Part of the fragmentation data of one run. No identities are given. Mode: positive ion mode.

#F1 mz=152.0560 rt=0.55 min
strong (>30%): 89.0591 152.0555
medium (5-30%): 93.0213 110.0345 133.0847 135.0314 135.1015

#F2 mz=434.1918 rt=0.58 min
strong (>30%): 434.1877
medium (5-30%): 215.0930
weak (<5%): 152.9880 156.0975 169.0976 184.0163 190.9942 201.0676 202.0752 214.1204 240.1650 241.0970 257.2036 291.1642 301.1042 302.0695 303.0323 303.9983 306.1310 307.1348 308.1259 310.0096 343.1879 352.1654 352.2724 374.1732 392.1731 417.1698

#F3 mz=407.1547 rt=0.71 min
strong (>30%): 166.0853 407.1487
medium (5-30%): 86.0868 120.0869 121.0826 133.0857 150.0122 150.0642 157.9490 166.0577 168.0783 180.1037 188.0639 208.0919 217.0786 222.0500 223.0358 278.1290 288.8239 339.3593 344.0337 384.0307 390.1727
weak (<5%): 168.0255 245.1038 319.1972 339.2105

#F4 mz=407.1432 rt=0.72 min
strong (>30%): 120.0821 166.0870
medium (5-30%): 122.0622 124.0429 127.0475 144.0916 166.0631 167.0886 181.0504 188.0753 221.0912 222.0414 234.0779 239.1341 240.0562 243.0157 249.1199 258.0262 321.1457 350.9047 369.1080 390.0152 404.0454

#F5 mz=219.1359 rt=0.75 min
strong (>30%): 132.1035 219.1357
medium (5-30%): 86.0967 89.0416 110.1026 119.0893 126.0943 127.0900 130.9971 160.0483 173.1271 174.1318 176.9368 187.0819 201.1199 202.0481 217.1578
weak (<5%): 155.1118 175.2279

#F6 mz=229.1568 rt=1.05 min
strong (>30%): 181.9515 186.9612 229.1541
medium (5-30%): 84.9589 116.0741 125.0696 133.0300 137.0634 140.0694 142.9921 155.9756 163.9413 165.0486 182.0787 183.0748 185.0698 192.9852 201.0941 203.0192 204.9670 205.0482 212.0904 224.9600 224.9939

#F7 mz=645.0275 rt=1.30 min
strong (>30%): 140.0675 212.8056 358.8385 377.0741 396.9449 402.0327 406.6632 451.0363 464.8141 497.3046 564.9040 575.3646 596.7903 598.1989 622.3019 629.0673 641.5078

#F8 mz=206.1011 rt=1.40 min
strong (>30%): 188.0703
medium (5-30%): 118.0653 132.0803 143.0730 144.0789 146.0597 189.0762
weak (<5%): 170.0603

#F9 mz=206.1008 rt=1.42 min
strong (>30%): 146.0607 188.0710
medium (5-30%): 118.0664 132.0826 143.0730 144.0800 147.0654 159.0882 189.0740
weak (<5%): 142.0661 170.0595

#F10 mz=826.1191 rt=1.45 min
strong (>30%): 622.0305
medium (5-30%): 164.9552 188.0714 205.0974 270.9383 437.9976 540.0048 558.0160 613.5423 623.0334
weak (<5%): 250.9087 290.9335 331.9579 393.9651 395.8452 404.0354 455.9817 477.9826 521.0429 569.0551 622.4552 622.9654 644.0001 696.8949 697.0422

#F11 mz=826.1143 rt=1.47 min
strong (>30%): 622.0325
medium (5-30%): 188.0693 195.1302 205.0973 206.9756 320.9862 329.9572 477.9969 540.0056 623.0361
weak (<5%): 264.0976 367.0480 518.9584

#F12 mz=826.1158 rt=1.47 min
strong (>30%): 622.0270
medium (5-30%): 188.0721 205.0981 271.9360 477.9924 623.0358
weak (<5%): 142.0146 144.0853 206.1103 476.4655

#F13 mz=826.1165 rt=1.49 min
strong (>30%): 205.0975 622.0303
medium (5-30%): 188.0706 415.9699 623.0265 624.0347
weak (<5%): 189.0721 243.9305 290.9590 455.9862 558.0178 668.1535

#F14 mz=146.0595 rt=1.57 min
strong (>30%): 118.0670 146.0627
medium (5-30%): 98.9857 122.0176 129.1028 130.0784
weak (<5%): 84.0811

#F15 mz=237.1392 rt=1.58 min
strong (>30%): 119.0739 190.1227
medium (5-30%): 105.0712 120.0731 133.0836 145.9310 146.1068 150.0881 155.9736 165.0799 166.0602 166.0864 171.0646 172.1203 173.1195 182.9005 186.0011 190.0939 191.1264 201.1500 213.9180
weak (<5%): 87.0678 131.0896

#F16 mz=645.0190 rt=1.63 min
strong (>30%): 185.0914 188.0681 234.0450 249.1331 268.0153 348.7789 403.9375 418.4879 423.0666 423.1123 447.0895 448.8430 465.0094 478.2838 484.7887 486.9031 497.3243 518.0474 527.6049 531.9736 537.9480 572.0552 591.8845 600.3864 645.0109

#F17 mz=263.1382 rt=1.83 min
strong (>30%): 261.1313 263.1352

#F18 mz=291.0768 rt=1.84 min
strong (>30%): 289.0903
medium (5-30%): 103.1257 114.0857 127.1210 133.0209 135.0898 146.0763 160.9875 163.0303 169.0177 170.9683 171.9792 184.1113 189.1232 192.0108 201.1204 204.0738 205.0183 205.1420 221.0730 222.0751 224.0718 232.0887 247.0580 253.0397 256.0472 265.0220 276.1249

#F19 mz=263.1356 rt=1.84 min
strong (>30%): 261.1312
medium (5-30%): 263.1388

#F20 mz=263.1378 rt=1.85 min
strong (>30%): 261.1311
medium (5-30%): 263.1371

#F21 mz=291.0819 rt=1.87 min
strong (>30%): 289.0916 291.0815
medium (5-30%): 84.0438 113.0577 118.0778 120.0783 130.9676 144.0654 145.1042 146.0942 155.1165 158.0133 177.0515 192.0472 195.0547 201.1239 207.0537 207.1567 208.0464 208.9971 221.0742 225.0710 231.0863 233.0690 245.0420 247.1044 273.1199 288.9681

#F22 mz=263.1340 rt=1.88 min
strong (>30%): 261.1313 263.1361

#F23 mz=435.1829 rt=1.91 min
strong (>30%): 435.1839
medium (5-30%): 91.0539 93.0707 97.0275 112.0879 162.0758 189.0396 216.1342 250.0383 275.1138 309.9559 335.3401 357.2312 361.1449 371.1018 379.1162 406.1310 406.4435 409.4920 416.1685 417.1727 417.2122 419.1512 421.2625 433.2652
weak (<5%): 159.0687 198.0103 318.9963

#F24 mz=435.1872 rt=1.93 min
strong (>30%): 435.1810
medium (5-30%): 135.0824 138.0040 173.0887 185.1692 197.0057 203.1141 227.9911 243.8392 249.1250 255.0792 261.9742 275.1812 280.9287 287.0023 287.1118 299.0887 301.0601 310.0251 337.0352 341.1246 357.0918 358.0899 361.1476 370.1835 370.8953 404.1668 433.1859

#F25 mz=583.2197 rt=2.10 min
strong (>30%): 583.2198
medium (5-30%): 83.0111 143.0814 168.0550 193.0956 319.2274 374.7888 392.2352 403.1568 443.1283 463.0204 475.1685 517.5907 547.2499 555.2446 559.0870
weak (<5%): 121.0388 245.1010 297.1650 317.0395 360.0679 447.1010 470.7483 502.0862 511.9600 515.0654 539.4731 569.1881

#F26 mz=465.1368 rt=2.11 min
strong (>30%): 465.1353
medium (5-30%): 79.0548 138.0554 169.0616 169.0957 190.0951 193.0449 196.0990 203.0778 217.8905 232.0082 250.0924 304.1045 305.1594 328.0589 354.9792 384.1007 390.4785 395.0737 422.8648 436.9738 443.5273 454.1263 463.1343
weak (<5%): 135.0967 184.0083 262.1214 337.0219

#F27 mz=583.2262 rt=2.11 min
strong (>30%): 583.2231
medium (5-30%): 192.0939 229.0388 268.0470 270.9519 285.0763 313.0161 325.0873 331.1599 343.9341 347.1367 365.0648 367.2001 374.9541 403.1528 425.2637 426.0858 448.7246 453.1915 463.2343 483.1496 522.2438 527.8640 535.5127 558.0107 565.2230 566.2247 568.7650

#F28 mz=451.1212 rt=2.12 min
strong (>30%): 451.1214
medium (5-30%): 173.0926 188.1065 291.1748 296.3230 321.1219 331.1703 339.2197 349.1966 351.1596 352.3643 393.6902 408.0822 412.9272 428.9533 436.0110 449.0677 449.1407 449.1935
weak (<5%): 179.0018 202.0818 211.1050 211.1479 220.1399 228.0402 243.0286 286.8956 360.1671

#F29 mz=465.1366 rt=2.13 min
strong (>30%): 465.1385
medium (5-30%): 87.0841 119.0487 130.1422 155.0737 169.1002 181.0988 191.1214 195.0244 235.1026 242.1508 243.0758 249.0730 272.0675 272.1453 278.1134 308.0488 330.9812 332.0105 336.1378 350.2219 370.1544 411.0861 463.1004
weak (<5%): 152.0715 183.0829 233.0213 301.0339

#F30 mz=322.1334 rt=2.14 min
strong (>30%): 320.1377
medium (5-30%): 84.0821 99.0449 262.1340 319.1374 322.1347
weak (<5%): 114.0891 227.0294

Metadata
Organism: Homo sapiens
Acquired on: maXis
Study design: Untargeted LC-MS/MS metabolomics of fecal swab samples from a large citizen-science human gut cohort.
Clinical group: healthy
Material: feces
Extract: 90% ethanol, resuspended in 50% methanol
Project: AmericanGut3K dataset
Keywords: Fecal
